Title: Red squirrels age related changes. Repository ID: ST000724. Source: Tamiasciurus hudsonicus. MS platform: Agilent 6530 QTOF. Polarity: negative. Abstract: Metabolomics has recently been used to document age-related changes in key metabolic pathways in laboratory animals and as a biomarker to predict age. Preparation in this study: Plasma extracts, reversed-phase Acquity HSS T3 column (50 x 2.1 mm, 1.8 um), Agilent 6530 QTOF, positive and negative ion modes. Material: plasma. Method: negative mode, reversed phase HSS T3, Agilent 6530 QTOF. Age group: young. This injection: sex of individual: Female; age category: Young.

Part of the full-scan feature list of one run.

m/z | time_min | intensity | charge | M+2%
836.554 | 24.73 | 2.3e3 | 1 | -
552.269 | 24.73 | 1.8e3 | 1 | -
303.232 | 24.73 | 1.6e3 | - | -
530.270 | 24.73 | 1.6e3 | - | -
718.540 | 24.73 | 1.3e3 | - | -
142.930 | 24.73 | 1.2e3 | - | -
504.249 | 24.74 | 6.1e3 | 1 | 39
633.473 | 24.74 | 4.3e3 | 1 | 16
623.445 | 24.74 | 4.2e3 | 1 | 48
690.509 | 24.74 | 3.2e3 | - | -
136.892 | 24.74 | 2.5e3 | - | -
618.523 | 24.75 | 5.0e3 | 1 | 36
914.533 | 24.75 | 1.9e3 | - | -
658.561 | 24.75 | 1.6e3 | 1 | -
678.603 | 24.75 | 1.2e3 | - | -
846.553 | 24.76 | 7.6e3 | 1 | 17
786.564 | 24.76 | 2.4e3 | 1 | -
874.542 | 24.79 | 1.7e3 | 1 | 47
806.549 | 24.79 | 6.6e3 | 1 | 51
159.948 | 24.79 | 1.9e3 | - | -
952.550 | 24.79 | 1.8e3 | 1 | 27
796.519 | 24.80 | 1.4e3 | 1 | -
946.559 | 24.80 | 1.2e3 | 1 | -
163.897 | 24.81 | 2.7e3 | - | -
844.564 | 24.82 | 7.3e3 | 1 | -
362.946 | 24.82 | 2.0e3 | 1 | -
820.558 | 24.82 | 1.6e3 | - | -
586.498 | 24.83 | 4.2e3 | 1 | 35
990.563 | 24.83 | 2.0e3 | 1 | -
203.974 | 24.83 | 1.8e3 | - | -
226.978 | 24.83 | 1.5e3 | - | -
119.908 | 24.84 | 2.0e3 | - | -
912.552 | 24.84 | 1.9e3 | 1 | 63
880.581 | 24.84 | 1.8e3 | 1 | 20
173.958 | 24.84 | 3.8e3 | - | -
231.931 | 24.84 | 2.3e3 | - | -
836.577 | 24.84 | 2.2e3 | 1 | 32
803.576 | 24.84 | 1.4e3 | - | -
801.613 | 24.85 | 5.4e3 | - | -
802.596 | 24.85 | 3.3e3 | - | -
940.543 | 24.85 | 2.3e3 | - | -
866.589 | 24.85 | 1.9e3 | 1 | 37
792.546 | 24.85 | 1.9e3 | - | -
102.946 | 24.85 | 1.4e3 | - | -
788.580 | 24.89 | 5.1e3 | 1 | -
778.546 | 24.89 | 4.8e3 | - | -
744.553 | 24.89 | 2.4e3 | - | -
896.462 | 24.89 | 1.8e3 | 1 | 53
780.554 | 24.90 | 3.1e3 | 1 | 29
890.523 | 24.90 | 2.3e3 | 1 | -
686.511 | 24.92 | 2.2e3 | 1 | -
857.536 | 24.92 | 1.2e3 | - | -
683.489 | 24.93 | 4.0e3 | 1 | 11
754.539 | 24.93 | 3.3e3 | 1 | 28
496.286 | 24.93 | 2.3e3 | - | -
673.462 | 24.93 | 2.2e3 | 1 | 41
367.359 | 24.94 | 7.5e3 | 1 | -
784.511 | 24.94 | 2.2e3 | 1 | -
435.345 | 24.94 | 1.9e3 | 1 | -
497.307 | 24.94 | 1.2e3 | - | -
817.561 | 24.94 | 1.2e3 | - | -
940.549 | 24.95 | 3.0e3 | 1 | -
934.532 | 24.95 | 1.7e3 | - | -
255.232 | 24.95 | 1.2e3 | - | -
777.611 | 24.96 | 2.2e3 | - | -
103.937 | 24.96 | 1.2e3 | - | -
129.936 | 24.97 | 6.8e3 | - | -
145.927 | 24.97 | 1.6e3 | - | -
906.585 | 24.98 | 1.7e3 | 1 | 28
164.925 | 24.98 | 1.2e3 | - | -
659.489 | 24.99 | 3.5e3 | 1 | -
649.461 | 24.99 | 2.6e3 | 1 | 56
362.946 | 24.99 | 2.0e3 | 1 | -
871.562 | 24.99 | 1.5e3 | - | -
868.564 | 24.99 | 7.4e3 | 1 | 48
134.865 | 24.99 | 2.1e3 | - | -
936.552 | 24.99 | 1.5e3 | 1 | -
964.538 | 24.99 | 1.5e3 | 1 | -
118.925 | 24.99 | 1.2e3 | - | -
163.898 | 25.00 | 2.5e3 | - | -
231.931 | 25.00 | 2.3e3 | - | -
203.972 | 25.00 | 2.1e3 | - | -
818.559 | 25.00 | 1.4e3 | - | -
171.944 | 25.00 | 1.3e3 | - | -
102.946 | 25.00 | 1.3e3 | - | -
858.532 | 25.01 | 2.7e3 | 1 | -
119.909 | 25.01 | 2.3e3 | - | -
115.956 | 25.01 | 1.2e3 | - | -
789.613 | 25.02 | 7.3e3 | - | -
842.591 | 25.02 | 5.3e3 | 1 | -
779.575 | 25.02 | 1.4e3 | - | -
599.448 | 25.03 | 1.6e3 | 1 | -
814.597 | 25.04 | 7.0e3 | 1 | -
793.555 | 25.04 | 2.6e3 | - | -
966.566 | 25.04 | 2.0e3 | 1 | -
900.585 | 25.04 | 2.0e3 | 1 | -
609.474 | 25.04 | 1.9e3 | 1 | -
147.927 | 25.04 | 1.6e3 | - | -
816.568 | 25.04 | 1.5e3 | - | -
824.571 | 25.04 | 1.3e3 | 1 | -
